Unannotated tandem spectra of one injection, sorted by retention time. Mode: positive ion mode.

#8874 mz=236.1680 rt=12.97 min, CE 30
{90.977 [6%] 94.091 [3%] 104.071 [100%] 133.104 [7%] 135.084 [6%] 141.001 [18%] 143.089 [4%] 171.120 [22%] 215.761 [15%] 219.048 [77%] 236.168 [54%]}

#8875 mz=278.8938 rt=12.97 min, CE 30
{80.948 [20%] 90.977 [2%] 149.023 [100%] 205.086 [2%]}

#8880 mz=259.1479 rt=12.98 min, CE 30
{80.948 [100%] 219.280 [38%] 259.151 [25%]}

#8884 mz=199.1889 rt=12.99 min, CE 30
{74.096 [2%] 199.189 [100%]}

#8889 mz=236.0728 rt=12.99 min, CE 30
{72.009 [3%] 90.977 [4%] 95.049 [4%] 104.071 [100%] 116.140 [3%] 133.104 [15%] 135.083 [5%] 141.000 [16%] 143.089 [5%] 159.082 [3%] 171.120 [23%] 182.806 [3%] 219.048 [65%] 236.071 [16%]}

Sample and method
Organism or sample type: Arabidopsis thaliana
Mass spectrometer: Thermo Q Exactive HF hybrid Orbitrap
Method: lipidomics, CSH C18, positive mode
Material: plant tissue
Project: Arabidopsis Nit1 knockout metabolomics
